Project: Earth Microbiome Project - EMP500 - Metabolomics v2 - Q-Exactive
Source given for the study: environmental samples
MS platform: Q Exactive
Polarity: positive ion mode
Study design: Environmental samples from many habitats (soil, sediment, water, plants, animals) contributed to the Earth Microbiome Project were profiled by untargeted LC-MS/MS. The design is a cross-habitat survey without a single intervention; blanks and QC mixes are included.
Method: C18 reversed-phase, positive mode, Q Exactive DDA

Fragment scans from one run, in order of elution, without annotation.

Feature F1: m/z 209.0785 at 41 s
209.078	100
191.118	14
137.023	13
84.081	10
121.101	8
177.054	7
109.065	7
203.938	6
149.107	5
70.065	5

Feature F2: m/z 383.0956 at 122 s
383.094	100
368.931	7
62.042	6

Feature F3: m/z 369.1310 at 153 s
369.131	100
189.127	4
86.097	3
160.095	3
351.178	3
70.065	3
159.092	2
351.215	2
84.081	1
130.066	1

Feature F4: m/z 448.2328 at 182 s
135.080	100
448.233	35
164.107	10
105.070	5

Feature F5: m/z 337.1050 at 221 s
337.105	100
319.187	7
164.070	6
107.085	6
125.096	6
109.065	5
86.096	5
109.101	4
305.193	4
95.085	4

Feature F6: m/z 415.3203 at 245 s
415.324	100
397.310	81
161.133	72
81.070	63
109.101	62
95.086	59
159.117	57
107.085	48
147.117	47
135.117	44

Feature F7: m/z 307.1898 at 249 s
307.187	100
151.075	33
207.138	13
189.127	10
289.180	10
123.081	9
95.086	6
81.070	6
107.086	5
109.065	5

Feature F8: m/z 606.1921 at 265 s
606.192	100
505.170	32
475.158	22
515.153	18
502.141	14
533.166	6
487.157	6
504.125	5
503.152	4
261.131	4

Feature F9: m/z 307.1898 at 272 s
149.060	100
307.188	55
105.033	38
289.179	7
109.101	7
81.070	6
119.086	6
95.085	6
163.112	6
123.080	6

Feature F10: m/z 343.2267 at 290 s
145.101	100
343.232	80
163.112	52
95.085	48
107.085	47
93.070	47
151.075	44
95.049	43
105.070	39
258.185	37

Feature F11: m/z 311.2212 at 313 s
293.211	100
311.219	60
81.070	47
163.112	41
109.101	38
275.200	37
67.055	33
95.085	33
93.070	30
125.096	29

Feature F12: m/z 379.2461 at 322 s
379.245	100
121.101	8
95.086	7
109.101	7
133.101	7
107.086	7
81.070	7
361.236	7
157.101	6
125.096	6

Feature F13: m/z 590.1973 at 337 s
590.197	100
489.174	86
488.129	15
517.169	9
575.176	2
490.177	2
474.152	2
502.143	2
547.176	2
95.085	2

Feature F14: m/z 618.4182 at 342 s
618.419	100
261.131	17
217.104	14
305.157	8
173.079	6
349.182	2
358.295	2
468.334	1
424.302	1
314.270	1

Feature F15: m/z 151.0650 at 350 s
151.065	100
107.039	45
105.034	30
106.037	23
95.049	2

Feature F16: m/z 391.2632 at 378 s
391.260	100
119.086	54
145.101	45
95.049	45
105.070	41
81.070	38
157.101	37
93.070	36
121.101	35
95.086	33

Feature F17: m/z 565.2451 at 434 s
282.279	100
283.283	38
565.245	9
89.060	4

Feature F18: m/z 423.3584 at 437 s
180.990	100
162.979	22
152.995	20
237.052	11
199.000	4
134.984	4
311.125	3
293.115	2
57.070	2

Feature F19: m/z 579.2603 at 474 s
579.259	100
475.249	15
519.237	13
520.244	4
461.236	3
239.125	3
363.248	2
384.021	2
59.050	2
432.229	2

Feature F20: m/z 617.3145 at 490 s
541.256	100
617.306	27
269.136	24
315.097	21
259.034	19
179.068	18
167.068	9
512.218	8
389.167	8
177.029	7

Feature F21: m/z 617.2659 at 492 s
541.256	100
315.097	26
269.136	25
179.068	19
259.035	17
389.170	10
167.068	7
177.029	7
512.220	7
319.188	5

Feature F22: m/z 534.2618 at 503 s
435.254	100
507.274	76
447.216	70
534.260	43
461.232	43
434.249	29
463.287	23
506.230	17
433.201	16
433.244	12

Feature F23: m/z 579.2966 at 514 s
579.297	100
550.254	13
489.264	10
265.037	8
216.950	7
309.693	7
135.825	7
211.180	6
83.044	6

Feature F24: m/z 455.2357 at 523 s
387.248	100
133.024	46
353.325	16
104.992	11
95.086	7
352.324	5
197.874	5
109.101	5
93.887	4
57.967	3

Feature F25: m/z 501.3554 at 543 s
375.286	100
501.355	69
354.336	26
193.047	12
357.277	11
119.016	9
308.332	8
494.468	5
300.677	5
116.009	4

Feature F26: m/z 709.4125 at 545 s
709.413	100
579.276	16
653.346	12
251.126	8
294.997	6
513.690	6
206.123	6
51.967	5
59.006	4

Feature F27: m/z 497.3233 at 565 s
497.323	100
429.295	24
104.992	13
119.008	6
412.690	3
186.055	3
185.784	2
112.055	2

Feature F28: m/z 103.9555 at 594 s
62.929	100
91.871	5
51.027	4

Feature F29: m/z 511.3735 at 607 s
147.039	100
511.373	61
133.023	16
409.304	7
405.382	6
389.893	5
302.231	5
307.942	5
100.051	5
462.231	5

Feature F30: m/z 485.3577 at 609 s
133.024	100
485.358	86
147.039	27
104.992	12
119.008	6
397.304	5
261.790	3

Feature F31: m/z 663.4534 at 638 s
495.266	100
439.203	61
383.141	48
551.327	36
327.077	28
57.070	28
607.391	16
307.109	3
251.046	2

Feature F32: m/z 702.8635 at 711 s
226.952	100
158.964	51
90.977	47
362.926	11
294.939	4

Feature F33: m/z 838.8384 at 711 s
226.952	100
158.964	48
90.977	34
362.927	18
430.913	12
308.015	3
184.843	3
84.923	3
71.051	3

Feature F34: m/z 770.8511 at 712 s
226.952	100
158.964	47
90.977	42
362.927	13
294.941	4
551.701	3
328.972	3
94.911	3

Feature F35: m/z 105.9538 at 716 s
97.008	100
64.928	58
78.997	16
99.003	11
60.987	7

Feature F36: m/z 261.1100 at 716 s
261.109	100
90.977	29
193.912	12
243.083	8
176.072	8
75.928	8
245.891	8

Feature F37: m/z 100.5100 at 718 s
59.931	100
57.935	33
89.002	25
72.937	18
75.946	15
93.956	14
58.943	13
98.007	13
90.948	11
59.061	6

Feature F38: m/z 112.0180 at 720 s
70.942	100
88.952	58
89.002	34
98.007	16
106.963	14
71.941	5
88.004	4

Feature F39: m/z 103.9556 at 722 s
97.008	100
62.929	62
78.997	15
99.003	7
60.987	5

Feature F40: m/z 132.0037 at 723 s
72.937	100
90.948	66
113.964	61
122.019	57
62.929	43
90.903	39
121.966	37
99.003	33
88.004	28
108.958	18

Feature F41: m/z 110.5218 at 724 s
87.004	100
77.999	15
88.004	11
72.937	7
96.009	7
90.948	5
97.010	5
108.958	2

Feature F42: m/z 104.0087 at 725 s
97.008	100
62.929	42
78.997	17
99.003	8
60.987	7

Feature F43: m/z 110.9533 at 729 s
88.004	100
97.010	58
87.004	52
69.934	25
70.942	21
88.952	12
67.935	10
51.941	10
72.937	6
96.009	4

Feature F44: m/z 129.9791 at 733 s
87.004	100
97.008	24
113.964	23
88.953	17
70.942	14
96.009	12
77.999	9
111.968	9
120.024	6
86.006	5
